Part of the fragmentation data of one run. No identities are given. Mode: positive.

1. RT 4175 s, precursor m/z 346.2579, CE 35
[210.9566,25], [241.2043,17]
[279.2108,24], [293.2253,39]
[297.0409,35], [310.7978,49]
[315.0840,29], [327.3284,25]
[328.2603,90], [328.9638,100]

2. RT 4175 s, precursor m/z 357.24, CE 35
[245.1636,10], [263.2377,5]
[283.0728,5], [321.3506,10]
[339.2526,100]

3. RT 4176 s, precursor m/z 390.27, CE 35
[341.3274,100], [355.0977,27]
[359.1676,12], [373.3081,15]

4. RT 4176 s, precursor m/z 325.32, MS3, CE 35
[108.9868,9], [151.0496,7]
[183.1501,8], [185.0598,11]
[211.1477,8], [224.9413,8]
[229.1311,7], [247.2378,67]
[289.5098,7], [307.3031,100]

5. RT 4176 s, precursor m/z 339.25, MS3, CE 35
[172.8959,4], [182.8938,6]
[219.4929,5], [245.2237,18]
[255.1680,8], [271.2357,5]
[281.5390,6], [297.2096,6]
[311.4037,9], [321.4259,100]

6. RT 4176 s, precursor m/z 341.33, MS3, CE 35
[137.1691,5], [160.9815,9]
[323.3413,100], [341.3322,8]

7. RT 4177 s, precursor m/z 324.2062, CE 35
[268.2061,100]

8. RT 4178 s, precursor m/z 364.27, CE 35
[108.9042,32], [132.9178,45]
[134.8797,30], [235.2345,48]
[256.2639,33], [305.1592,34]
[329.1438,48], [346.2117,100]
[347.1866,37], [354.1333,62]

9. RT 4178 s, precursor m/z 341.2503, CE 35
[307.3093,8], [325.3193,100]

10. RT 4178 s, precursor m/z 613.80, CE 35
[311.1950,70], [330.1721,69]
[425.2750,35], [491.1173,81]
[517.3826,37], [535.7296,34]
[559.5359,58], [583.0214,92]
[590.7818,54], [596.0960,100]

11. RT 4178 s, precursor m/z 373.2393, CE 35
[228.1169,7], [243.2191,4]
[271.1308,7], [281.2730,6]
[325.3292,7], [337.4120,6]
[355.1951,100]

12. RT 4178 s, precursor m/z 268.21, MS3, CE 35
[212.1071,100], [252.2134,5]

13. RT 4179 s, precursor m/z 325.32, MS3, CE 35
[118.9867,12], [156.9476,8]
[163.2462,11], [183.1406,10]
[185.0036,10], [225.2625,9]
[243.2536,22], [247.2116,49]
[279.1495,14], [307.1867,100]

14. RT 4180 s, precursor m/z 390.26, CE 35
[312.2162,4], [323.3078,6]
[327.1543,5], [336.7584,4]
[340.3245,5], [341.3629,100]
[355.1267,27], [359.1598,19]
[372.3544,12], [373.3093,15]

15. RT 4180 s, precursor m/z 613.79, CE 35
[257.9597,18], [301.1268,32]
[381.1422,46], [432.9618,23]
[434.3013,25], [462.8746,100]
[483.5162,31], [532.5276,52]
[541.8012,28], [564.4590,38]

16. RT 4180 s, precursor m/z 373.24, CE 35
[225.2540,12], [228.9937,8]
[263.1374,6], [268.2112,8]
[311.1230,7], [324.0715,5]
[337.1819,25], [355.1667,100]
[355.8864,11], [364.3690,13]

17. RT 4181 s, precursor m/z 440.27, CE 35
[156.8302,9], [277.1148,15]
[353.3924,6], [354.1340,8]
[391.3731,14], [409.4219,6]
[413.2612,12], [422.1901,100]
[423.2204,27], [432.1198,16]

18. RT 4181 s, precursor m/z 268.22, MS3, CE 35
[212.1703,100]

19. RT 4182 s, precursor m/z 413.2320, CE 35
[253.9603,9], [255.1025,9]
[285.1721,11], [301.1015,12]
[313.1475,11], [319.2133,9]
[325.3685,16], [340.0093,8]
[341.3289,11], [395.3794,100]

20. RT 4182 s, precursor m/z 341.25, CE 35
[323.3992,100]

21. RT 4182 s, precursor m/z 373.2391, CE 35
[243.0356,6], [247.1987,10]
[265.1349,13], [279.2704,13]
[281.3042,18], [291.3305,8]
[311.1401,9], [339.2667,10]
[353.0107,8], [355.2050,100]

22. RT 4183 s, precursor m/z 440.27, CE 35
[145.0894,26], [183.0173,32]
[276.9827,26], [310.9073,44]
[368.3122,26], [387.0926,100]
[392.9238,40], [404.9036,60]
[409.4418,56], [422.0406,95]

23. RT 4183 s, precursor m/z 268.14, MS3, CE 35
[212.1569,100], [252.2672,5]

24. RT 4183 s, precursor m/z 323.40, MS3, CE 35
[128.7531,13], [148.9451,13]
[191.2059,40], [209.0450,13]
[245.2845,13], [247.2284,11]
[249.1132,16], [253.2234,14]
[281.3469,16], [305.1823,100]

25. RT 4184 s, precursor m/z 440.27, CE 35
[229.2904,11], [281.2758,18]
[283.3397,12], [353.3215,13]
[355.3789,15], [405.4150,22]
[419.9532,22], [422.1580,100]
[423.4440,63], [431.9720,24]

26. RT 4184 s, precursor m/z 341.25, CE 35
[305.3576,5], [323.2639,100]

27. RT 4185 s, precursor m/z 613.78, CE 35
[397.4398,100], [482.3337,8]
[496.3698,45], [509.4648,20]
[531.2100,30], [541.0098,74]
[550.0177,7]

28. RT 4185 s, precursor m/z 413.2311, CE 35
[228.1300,20], [241.1095,23]
[265.0802,23], [283.2141,80]
[285.2698,15], [299.3197,15]
[327.1497,32], [369.2696,13]
[395.3897,100], [396.1728,14]

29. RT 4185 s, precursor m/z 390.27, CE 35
[212.9940,4], [259.2987,4]
[323.2493,7], [341.3153,100]
[355.2019,34], [359.1430,14]
[372.2251,13], [373.1452,19]

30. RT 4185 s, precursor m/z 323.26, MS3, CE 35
[130.9265,13], [142.9162,25]
[171.2242,6], [199.4665,8]
[227.4663,14], [239.2623,10]
[287.3973,25], [295.1022,7]
[305.3102,100], [319.3808,7]

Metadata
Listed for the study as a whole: food metagenome, blank sample
Instrument: LTQ-FT (Thermo Fisher Scientific)
Sample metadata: organism: food metagenome; food: Lactic acid bacteria beverages
Project: Untargeted metabolome analysis of foods using LC-MS (1)
